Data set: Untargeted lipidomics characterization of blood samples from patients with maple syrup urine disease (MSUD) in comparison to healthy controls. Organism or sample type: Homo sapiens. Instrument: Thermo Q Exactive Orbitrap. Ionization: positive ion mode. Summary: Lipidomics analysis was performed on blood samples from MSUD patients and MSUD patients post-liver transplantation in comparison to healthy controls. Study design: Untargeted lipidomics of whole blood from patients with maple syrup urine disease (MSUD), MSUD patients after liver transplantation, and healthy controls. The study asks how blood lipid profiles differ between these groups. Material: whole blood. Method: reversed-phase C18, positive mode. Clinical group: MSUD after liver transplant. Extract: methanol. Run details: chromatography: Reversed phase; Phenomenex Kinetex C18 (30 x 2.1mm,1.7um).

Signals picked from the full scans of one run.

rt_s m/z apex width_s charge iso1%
41 223.064 1.5e5 8 - -
41 244.103 7.0e4 78 - -
41 158.165 5.5e4 23 - -
41 283.121 3.6e4 8 - -
41 226.109 3.6e4 59 - -
41 369.182 3.0e4 5 - -
41 224.063 2.2e4 7 - -
41 264.090 2.1e4 7 - -
41 456.287 1.6e4 5 - -
43 213.112 1.2e4 38 - -
43 773.274 1.1e4 26 - -
43 610.540 1.0e4 19 - -
44 270.315 4.0e4 9 - -
44 366.240 2.8e4 5 - -
44 183.098 2.7e4 55 - -
44 235.169 8.9e3 12 - -
44 223.133 8.7e3 10 - -
45 202.092 6.9e4 89 - -
45 279.232 3.6e4 43 - -
45 396.311 2.4e4 7 - -
45 335.198 1.5e4 8 - -
45 237.148 1.2e4 22 - -
45 204.114 1.0e4 12 - -
46 570.282 6.5e4 8 - -
46 206.077 6.4e4 48 - -
46 297.242 5.5e4 9 - -
46 167.048 5.3e4 53 - -
46 185.082 4.8e4 81 - -
46 202.129 3.6e4 69 - -
46 298.187 2.8e4 34 - -
46 242.124 1.9e4 49 - -
46 142.035 1.4e4 36 - -
46 183.138 1.4e4 27 - -
46 128.071 1.1e4 13 - -
48 546.283 1.9e5 9 1 28
48 372.319 1.5e5 31 - -
48 614.182 1.4e5 18 - -
48 714.154 9.9e4 14 1 44
48 698.180 6.0e4 19 - -
48 658.206 5.3e4 17 1 19
48 484.254 5.1e4 7 - -
48 1231.347 3.4e4 14 1 80
48 373.121 2.0e4 7 - -
48 736.136 1.8e4 17 - -
48 1249.356 1.5e4 8 - -
48 522.282 1.5e4 8 - -
48 752.109 1.5e4 9 - -
48 339.289 1.3e4 8 - -
48 167.034 1.2e4 13 - -
48 408.992 1.2e4 14 - -
48 246.101 1.1e4 30 - -
48 264.172 1.1e4 10 - -
48 258.170 9.5e3 11 - -
49 563.265 8.0e4 5 - -
49 225.072 3.1e4 49 - -
49 225.149 1.0e4 31 - -
50 524.254 1.5e4 5 - -
50 265.143 1.2e4 9 - -
52 657.203 1.1e5 20 - -
52 304.300 8.2e4 9 1 20
52 615.185 5.1e4 20 - -
52 699.183 3.0e4 19 - -
52 522.238 2.9e4 5 - -
52 463.212 2.2e4 5 - -
52 449.149 1.8e4 5 - -
52 621.303 1.6e4 8 - -
52 616.228 1.5e4 14 - -
52 758.569 1.4e4 13 - -
52 616.218 1.3e4 9 - -
52 443.115 1.3e4 5 - -
52 633.178 1.1e4 12 - -
53 674.239 4.3e4 21 1 35
53 506.239 1.8e4 6 - -
53 451.164 1.8e4 7 - -
53 151.112 1.2e4 17 - -
53 402.321 1.0e4 13 - -
53 351.013 9.0e3 9 - -
54 230.248 9.8e4 9 - -
54 446.326 5.9e4 5 - -
54 572.298 4.6e4 5 - -
54 680.479 1.1e4 14 - -
55 542.406 1.1e4 5 - -
55 364.269 1.0e4 16 - -
56 371.326 3.1e4 4 - -
56 696.371 2.2e4 5 - -
56 679.243 1.4e4 13 - -
56 507.368 1.1e4 4 - -
56 409.283 1.1e4 4 - -
57 542.207 1.9e4 4 - -
57 202.056 1.0e4 9 - -
58 418.212 1.1e5 6 1 19
58 548.298 3.5e4 6 - -
58 254.248 3.0e4 9 - -
58 272.258 2.5e4 12 - -
58 155.082 1.3e4 16 - -
58 700.253 1.1e4 12 - -
59 362.245 1.4e5 7 1 22
59 402.238 1.4e5 7 1 18
59 518.324 7.4e4 8 1 31
59 542.324 7.3e4 6 1 40
